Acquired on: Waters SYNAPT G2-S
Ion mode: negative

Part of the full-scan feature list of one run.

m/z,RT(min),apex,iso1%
392.139,7.71,3.7e4,17
373.131,7.73,1.7e6,19
621.222,7.73,8.0e4,30
361.151,7.73,7.0e4,22
502.141,7.73,5.8e4,-
327.103,7.73,4.8e4,-
347.135,7.73,4.3e4,-
371.131,7.73,4.1e4,-
276.091,7.73,3.3e4,-
283.097,7.73,3.2e4,-
339.076,7.75,1.6e5,11
477.142,7.75,1.2e5,24
425.183,7.75,8.6e4,21
565.159,7.75,8.4e4,26
319.123,7.75,3.6e4,-
265.120,7.76,5.8e5,11
222.077,7.76,3.9e5,10
223.108,7.76,3.2e4,-
309.102,7.79,9.7e5,11
525.236,7.79,1.9e5,26
521.205,7.79,1.7e5,25
529.137,7.79,6.4e4,25
635.201,7.79,4.1e4,34
333.171,7.81,7.6e4,-
1085.299,7.81,5.6e4,53
531.153,7.83,1.8e6,26
547.148,7.83,8.0e5,25
347.187,7.83,1.7e5,19
321.156,7.83,1.3e5,14
539.125,7.83,6.6e4,27
379.213,7.83,4.8e4,-
791.433,7.83,4.1e4,88
553.135,7.83,4.0e4,28
687.290,7.83,3.2e4,33
569.209,7.84,4.0e4,29
485.168,7.86,2.8e5,21
354.139,7.86,8.6e4,19
543.246,7.86,3.5e4,28
447.157,7.86,3.2e4,-
216.124,7.88,3.1e5,9
345.157,7.88,9.2e4,15
493.210,7.88,7.0e4,26
377.197,7.88,5.8e4,26
933.475,7.88,4.0e4,48
495.224,7.88,3.7e4,25
116.034,7.88,3.4e4,-
703.371,7.90,1.8e5,34
407.066,7.90,1.4e5,14
465.178,7.90,4.2e4,26
399.131,7.90,3.3e4,18
523.221,7.91,9.0e5,25
393.087,7.91,2.8e5,14
517.173,7.91,1.3e5,25
509.211,7.91,3.3e4,32
461.206,7.93,1.1e5,23
489.142,7.93,6.3e4,24
609.222,7.93,5.0e4,33
514.237,7.93,4.4e4,31
505.141,7.95,3.2e4,24
253.018,7.96,4.2e5,10
187.097,7.96,1.1e5,-
425.183,7.96,8.6e4,24
555.150,7.96,4.9e4,-
533.169,7.98,1.7e6,26
611.238,7.98,6.2e5,28
521.205,7.98,6.7e4,29
325.096,7.98,4.6e4,16
235.064,7.98,4.0e4,-
447.131,8.00,2.5e5,20
237.124,8.00,1.3e5,12
527.252,8.02,4.4e5,24
455.103,8.02,7.4e4,22
469.209,8.02,6.4e4,23
365.197,8.02,5.1e4,22
455.193,8.02,4.6e4,26
336.149,8.02,3.2e4,-
507.225,8.03,7.2e5,26
279.135,8.03,3.5e5,13
439.162,8.03,2.2e5,20
331.192,8.03,7.2e4,20
269.140,8.03,3.5e4,-
307.133,8.03,3.3e4,-
829.318,8.03,3.2e4,-
505.173,8.05,5.0e4,27
473.147,8.07,1.2e6,23
375.167,8.07,4.2e4,31
367.213,8.07,3.8e4,20
345.171,8.08,2.5e5,18
1167.195,8.08,5.3e4,75
710.305,8.08,5.1e4,36
467.193,8.08,4.8e4,24
1037.450,8.08,3.6e4,58
671.295,8.10,4.0e5,30
497.240,8.10,2.3e5,23
347.187,8.10,1.6e5,19
491.193,8.10,6.1e4,26
1167.258,8.10,5.9e4,63
1167.321,8.10,5.8e4,79
1167.447,8.10,5.6e4,70
1167.383,8.10,5.4e4,79
1098.595,8.10,4.8e4,64
1098.653,8.10,4.8e4,57
1098.536,8.10,4.7e4,73
1098.714,8.10,4.4e4,63
1167.133,8.10,4.4e4,84
1098.478,8.10,4.0e4,89
1098.419,8.10,3.6e4,103
1167.071,8.10,3.5e4,90
1098.773,8.10,3.3e4,72
186.113,8.13,8.4e4,-
519.189,8.15,1.7e6,26
453.178,8.15,1.1e5,22
445.209,8.15,6.7e4,23
523.220,8.16,3.0e5,24
525.236,8.18,4.3e5,24
497.277,8.18,6.1e4,27
433.245,8.18,3.6e4,24
513.272,8.20,9.5e4,24
493.209,8.20,6.8e4,26
456.159,8.22,1.4e5,18
667.264,8.22,5.9e4,34
712.322,8.22,5.0e4,36
333.171,8.22,3.8e4,19
339.109,8.22,3.4e4,16
327.109,8.23,6.7e5,13
404.082,8.23,8.2e4,22
531.156,8.23,3.6e4,26
235.064,8.23,3.5e4,11
819.335,8.25,6.8e5,37
673.311,8.25,4.5e5,30
687.291,8.25,4.2e5,31
389.125,8.25,1.1e5,19
714.338,8.25,9.4e4,35
497.241,8.25,6.9e4,26
409.145,8.25,4.4e4,-
409.188,8.25,4.1e4,22
459.169,8.25,3.7e4,24
553.214,8.27,2.1e5,26
441.214,8.27,1.2e5,22
481.246,8.27,1.2e5,25
679.277,8.27,5.3e4,35
361.166,8.27,3.4e4,-
741.271,8.27,3.3e4,32
455.194,8.28,2.0e5,22
671.296,8.28,1.8e5,32
393.175,8.28,9.8e4,20
539.252,8.28,9.3e4,26
279.161,8.28,6.6e4,16
683.259,8.28,6.1e4,32
349.202,8.28,6.1e4,21
201.113,8.28,6.0e4,-
437.056,8.28,3.4e4,30
529.223,8.28,3.2e4,28
451.199,8.30,2.9e5,22
387.204,8.30,1.3e5,18
611.110,8.30,7.9e4,25
198.113,8.30,6.0e4,11
495.225,8.30,3.4e4,29
435.077,8.32,7.4e5,19
447.131,8.32,3.3e5,20
492.238,8.32,9.4e4,-
493.244,8.32,5.6e4,20
405.051,8.32,5.4e4,17
392.049,8.34,7.5e5,15
505.210,8.34,6.3e5,25
657.280,8.34,3.0e5,29
329.176,8.34,6.1e4,20
491.230,8.34,5.5e4,-
1035.428,8.34,5.1e4,53
1159.505,8.34,4.3e4,-
689.261,8.34,3.8e4,36
1161.521,8.35,2.2e5,58
415.198,8.35,6.6e4,-
381.102,8.35,6.5e4,19
627.176,8.35,4.6e4,27
347.187,8.37,1.0e6,18
507.226,8.39,1.8e7,24
331.192,8.39,1.6e6,18
1037.444,8.39,5.7e5,53
692.296,8.39,8.1e4,-
1015.462,8.39,7.2e4,55
607.151,8.39,3.7e4,39
407.066,8.40,8.9e5,14
1167.568,8.40,4.6e5,59
497.240,8.40,1.1e5,26
231.033,8.40,6.7e4,10
651.269,8.40,5.9e4,35
327.109,8.40,3.2e4,-
694.312,8.42,7.3e5,41
653.285,8.42,6.8e5,31
291.091,8.42,5.4e5,11
667.264,8.42,4.7e5,31
497.276,8.42,8.2e4,24
1181.547,8.42,7.7e4,61
354.138,8.42,4.4e4,23
351.218,8.44,1.7e5,18
293.151,8.44,5.2e4,-
319.140,8.47,1.2e5,-
819.333,8.47,9.3e4,36
714.336,8.47,7.7e4,36
